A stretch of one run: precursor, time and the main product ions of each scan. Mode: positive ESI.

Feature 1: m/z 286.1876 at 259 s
105.033:6 132.042:9 145.052:10 146.058:13 147.063:9 156.081:9 158.060:30 159.068:91 160.075:8 161.080:8 162.058:24 163.059:13 168.082:6 170.068:7 172.075:42 174.056:20 175.062:54 176.067:13 183.068:40 184.076:88 185.082:37 186.080:42 188.069:27 198.092:100 199.099:26 200.075:11 201.076:11 202.088:11 212.107:21 226.128:9 240.138:25 242.147:10 254.149:6 268.174:7 270.192:6 284.200:34

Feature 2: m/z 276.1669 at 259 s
104.047:6 133.048:4 146.059:12 147.071:21 158.062:9 159.069:16 160.071:12 161.075:9 162.052:5 172.070:6 173.080:8 175.063:100 176.067:10 186.090:7 187.099:8 188.070:15 202.088:15 214.118:5 230.117:5 273.202:19 274.183:85

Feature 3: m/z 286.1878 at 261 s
120.044:4 130.070:4 132.042:4 144.046:5 146.062:15 147.071:6 156.082:5 158.060:20 159.067:100 160.072:13 162.053:33 168.082:6 170.098:6 171.065:8 172.075:41 173.086:5 174.059:5 175.062:33 176.068:7 183.069:15 184.076:47 185.080:14 186.067:15 188.069:10 196.074:7 198.092:66 199.097:19 200.107:7 202.085:6 212.106:7 226.120:10 240.140:6 256.163:4 284.201:8

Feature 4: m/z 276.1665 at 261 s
146.054:9 147.066:17 158.061:5 159.068:15 160.074:6 161.072:6 162.052:5 172.074:10 173.077:4 175.063:76 176.068:13 186.088:13 187.088:4 188.068:18 189.077:7 202.084:9 273.202:16 274.182:100 276.163:14

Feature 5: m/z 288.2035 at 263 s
130.068:8 144.049:4 145.054:5 146.059:15 147.072:8 156.080:8 158.060:29 159.069:100 160.074:11 162.056:26 163.059:4 172.075:38 173.080:12 175.064:57 176.066:11 183.067:15 184.077:52 185.080:18 186.082:26 187.092:8 188.071:16 198.091:61 199.094:7 200.105:9 201.104:4 202.087:4 210.099:5 212.109:15 214.113:4 215.127:4 226.118:7 270.178:5 286.181:85

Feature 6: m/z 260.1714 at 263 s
118.066:6 146.060:17 147.067:17 159.053:5 174.057:7 175.062:100 176.067:32 186.056:70 187.060:15 188.071:32 189.075:12 201.081:8 202.081:4 258.147:31

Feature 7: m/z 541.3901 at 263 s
160.070:10 185.083:6 186.087:8 195.061:9 198.135:8 260.165:6 270.183:100 271.189:28 272.202:74 273.197:15 274.186:5 286.188:7 318.094:7 393.247:5 498.268:6 538.382:9

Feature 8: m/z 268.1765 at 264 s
159.068:24 168.081:10 172.076:25 183.066:5 184.076:100 185.083:44 186.088:11 198.093:8

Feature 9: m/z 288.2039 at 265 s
130.063:6 144.043:7 146.062:8 158.059:14 159.068:100 160.072:27 162.052:50 172.074:26 173.083:15 175.061:47 176.068:11 183.068:6 184.074:27 185.079:13 186.085:25 187.086:9 188.072:9 198.091:37 199.091:7 200.103:12 212.104:4 214.120:5 226.125:5 270.181:6 286.177:69

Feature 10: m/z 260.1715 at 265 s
130.065:4 146.059:18 147.068:21 175.064:100 176.066:15 186.055:23 187.057:13 188.070:16 189.078:6 258.149:20

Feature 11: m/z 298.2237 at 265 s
130.058:7 144.089:7 158.053:6 159.067:86 160.070:14 162.052:7 162.133:5 168.079:7 172.078:58 173.081:13 175.057:9 184.083:19 185.080:8 188.058:8 196.068:5 198.099:11 202.093:8 212.099:13 227.067:5 228.144:10 242.148:7 296.203:24 298.222:100

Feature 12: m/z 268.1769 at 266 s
159.068:31 168.082:7 172.075:20 184.077:100 185.083:49 186.089:12 198.093:11

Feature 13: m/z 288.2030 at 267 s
130.067:5 145.053:5 146.060:9 147.066:6 156.080:6 158.060:21 159.068:72 160.071:19 162.054:21 172.075:28 173.081:5 174.054:8 175.063:29 176.069:9 183.068:18 184.074:43 185.081:17 186.084:26 187.090:6 188.070:12 197.086:5 198.091:67 199.095:14 200.102:8 212.107:9 226.123:5 240.142:6 268.164:5 270.184:5 286.180:100

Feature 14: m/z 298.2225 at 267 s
116.051:12 132.049:7 145.047:8 146.054:15 158.058:15 159.068:100 160.078:18 162.060:10 170.966:7 172.076:79 173.088:37 175.064:8 183.068:14 184.068:19 197.078:11 198.087:13 209.020:12 211.144:7 216.129:6 238.128:9 256.171:12 282.180:7 296.196:36

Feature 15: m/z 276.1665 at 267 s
133.055:5 146.062:5 147.069:14 160.069:9 175.061:62 176.066:5 188.068:25 189.075:5 273.203:11 274.181:100

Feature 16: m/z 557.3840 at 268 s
174.055:11 184.076:9 185.083:6 197.150:11 198.081:9 245.043:9 269.206:10 270.186:66 270.913:5 271.203:9 272.197:100 273.200:10 284.820:7 286.178:76 287.179:31 288.194:38 289.197:10 439.129:14

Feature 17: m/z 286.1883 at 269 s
130.063:9 144.045:11 145.053:10 146.059:18 147.066:13 155.070:5 156.081:7 158.060:33 159.069:96 160.074:9 162.057:30 170.062:6 172.076:48 173.084:8 174.054:12 175.062:47 176.070:13 183.068:29 184.075:89 185.083:29 186.082:22 188.071:18 198.092:100 199.094:24 200.100:10 202.086:12 212.108:19 214.088:7 226.125:14 240.138:19 268.168:5 270.182:10 284.200:5

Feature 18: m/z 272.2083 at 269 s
158.063:5 159.069:91 160.072:17 168.079:8 172.076:48 173.080:10 175.064:11 184.076:88 185.082:43 186.090:19 198.092:6 199.098:5 270.185:100

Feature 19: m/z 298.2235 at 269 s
118.064:12 130.065:10 145.047:8 158.053:13 159.068:100 160.074:16 169.927:10 172.074:96 173.079:30 176.063:9 177.045:6 183.101:6 185.083:21 186.053:12 188.065:16 188.128:9 198.091:38 199.102:8 200.067:9 202.094:8 210.095:9 213.113:6 216.110:6 224.109:13 230.122:7 263.114:9 296.202:33

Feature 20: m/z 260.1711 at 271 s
101.945:7 116.058:6 119.078:6 130.058:7 131.070:7 133.055:7 146.059:13 147.067:57 149.113:4 158.061:7 160.046:7 172.085:5 175.062:100 176.069:26 186.055:27 188.071:25 189.078:13 190.073:4 202.079:7 231.148:4 244.136:6 258.150:24

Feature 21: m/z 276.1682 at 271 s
146.059:6 147.068:6 160.070:7 173.082:4 175.062:37 176.066:13 188.070:17 273.204:24 274.183:100

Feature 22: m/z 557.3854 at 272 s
160.063:5 185.080:6 194.884:5 198.091:6 216.129:6 226.098:5 268.173:5 270.185:100 271.190:5 272.198:61 273.205:8 284.194:15 286.180:18 287.203:6 288.193:24 289.194:7 296.875:4

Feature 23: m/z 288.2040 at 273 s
130.064:7 146.061:16 147.068:15 158.060:12 159.068:100 160.070:24 162.053:36 172.074:22 173.081:9 175.062:97 176.063:20 184.074:8 186.072:9 187.092:7 188.070:28 198.091:11 200.105:11 202.086:8 270.187:8 286.181:52

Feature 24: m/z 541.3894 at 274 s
185.084:5 270.185:100 271.187:18 272.200:90 273.204:17

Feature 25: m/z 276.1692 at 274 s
147.066:8 159.066:24 160.073:42 161.073:25 172.073:7 173.076:19 174.084:7 175.066:25 176.062:6 188.073:5 202.090:5 273.203:100 274.198:79

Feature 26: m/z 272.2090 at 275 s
130.064:4 159.069:100 160.072:14 168.081:7 172.076:74 173.081:15 184.076:45 185.082:24 186.089:13 270.186:40

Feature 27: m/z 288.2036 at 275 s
146.060:12 147.068:8 158.058:13 159.068:100 160.070:13 162.055:25 172.076:40 173.081:7 174.054:8 175.063:59 176.069:11 186.086:31 187.090:8 188.071:20 189.075:6 200.106:5 270.185:12 286.182:20

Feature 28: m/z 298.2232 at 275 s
130.066:10 158.057:7 159.068:83 160.071:22 161.080:6 162.060:5 172.076:100 173.079:20 174.063:5 176.071:5 183.071:5 184.076:15 185.084:4 186.090:10 198.091:8 210.089:8 211.098:4 212.111:6 216.101:5 296.202:24

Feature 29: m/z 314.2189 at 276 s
117.055:10 143.073:10 144.050:9 146.066:17 158.060:28 159.068:96 160.079:15 161.078:11 162.058:26 172.077:77 174.056:17 175.064:100 176.072:16 179.949:9 183.067:29 184.077:94 185.080:15 186.086:29 188.073:35 191.985:11 196.074:38 198.093:34 199.093:11 200.809:11 203.028:12 210.098:17 211.097:16 216.100:10 224.100:10 225.109:12 227.135:10 272.206:11 294.179:11 296.205:16 296.337:10 312.188:20

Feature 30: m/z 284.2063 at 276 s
97.101:8 118.064:8 145.055:9 146.061:19 147.067:18 158.061:8 159.068:30 162.055:14 168.087:6 172.077:19 172.956:7 174.051:7 175.065:85 176.072:14 183.061:6 184.072:10 185.078:6 185.205:4 186.055:100 188.070:25 189.076:7 198.090:19 199.124:5 200.074:10 201.077:12 202.087:11 203.092:7 212.110:4 213.113:6 214.093:6 240.129:7 244.146:6 268.183:4

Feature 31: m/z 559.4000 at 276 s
186.096:6 270.184:31 271.180:10 272.200:100 273.200:18 274.184:5 286.177:5 288.196:53 289.208:5 360.189:4 411.259:6 513.348:4 526.193:7

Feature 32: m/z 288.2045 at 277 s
130.068:4 144.044:6 146.058:6 147.068:10 158.060:15 159.068:100 160.072:15 162.055:28 172.076:43 173.080:7 174.057:5 175.063:62 176.068:11 186.086:37 188.072:20 200.103:5 214.121:6 242.156:4 270.184:6 286.181:31

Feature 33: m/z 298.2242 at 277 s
146.062:5 159.068:63 160.072:22 172.077:100 173.080:19 175.063:7 177.035:6 183.083:5 184.075:12 186.089:12 196.079:7 198.094:6 200.106:9 210.093:7 211.088:5 212.103:7 267.000:4 296.198:21

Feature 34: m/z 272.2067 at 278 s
158.057:5 159.068:77 160.074:11 168.081:14 169.096:4 172.076:81 175.067:23 176.068:9 179.086:4 184.074:86 185.081:35 186.061:29 187.057:8 188.070:11 198.055:6 202.088:4 270.184:100

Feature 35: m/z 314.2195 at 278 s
115.044:8 154.064:8 158.061:43 159.067:100 160.073:27 161.068:10 162.061:20 170.092:10 172.075:73 173.080:10 175.065:48 176.065:18 183.068:22 184.077:54 185.082:13 188.073:15 196.070:14 197.080:8 198.089:10 199.093:7 200.059:8 208.033:18 210.100:9 212.103:17 216.099:29 223.061:15 224.066:7 225.041:44 227.182:8 238.118:8 240.030:7 245.182:7 266.141:8 283.035:7 296.202:21 312.202:12

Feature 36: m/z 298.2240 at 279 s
159.068:90 160.073:9 172.076:100 173.081:24 174.086:4 183.067:4 184.074:5 186.091:6 198.093:8 210.090:10 211.097:10 212.103:4 296.200:22

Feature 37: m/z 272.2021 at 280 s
104.047:4 142.061:6 146.058:8 159.067:35 160.074:6 172.074:59 173.081:12 175.062:24 177.044:4 183.056:4 184.077:44 185.080:17 186.056:24 187.058:8 190.082:5 198.090:7 200.069:5 216.100:6 227.144:5 235.940:3 270.186:46 272.198:100

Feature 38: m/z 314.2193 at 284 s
146.057:16 158.059:34 159.069:100 160.076:18 162.058:7 171.066:9 172.073:32 174.053:12 175.062:37 176.074:8 177.079:5 178.106:5 183.067:24 184.078:59 185.082:10 186.089:15 188.070:27 189.078:5 190.082:6 196.071:9 198.093:39 199.094:22 200.100:7 202.082:13 212.105:7 214.088:5 216.105:15 224.109:9 226.127:12 227.009:5 227.134:5 228.105:5 230.117:5 240.144:6 256.273:5 296.202:31

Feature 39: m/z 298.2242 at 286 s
145.051:4 158.060:7 159.068:79 160.073:14 172.076:100 173.081:30 183.067:7 184.075:9 185.081:8 186.092:9 198.092:15 210.090:8 228.137:5 296.201:26

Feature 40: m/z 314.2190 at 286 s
120.025:7 130.065:6 144.081:6 146.062:29 158.062:37 159.070:88 160.073:39 161.075:7 162.052:36 167.113:9 172.075:57 173.085:11 174.055:18 175.063:42 176.070:19 182.095:9 183.064:38 184.075:100 185.084:28 186.090:18 188.071:35 189.079:9 196.072:18 198.090:43 199.099:11 201.107:6 202.085:19 210.088:10 212.102:12 214.147:7 225.036:13 226.127:7 230.122:9 240.139:11 296.204:33 312.199:35

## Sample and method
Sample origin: Pseudomonas aeruginosa
Mass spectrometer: microTOF LC
Strain: PA14
Extract: ethyl acetate/methanol
Genotype: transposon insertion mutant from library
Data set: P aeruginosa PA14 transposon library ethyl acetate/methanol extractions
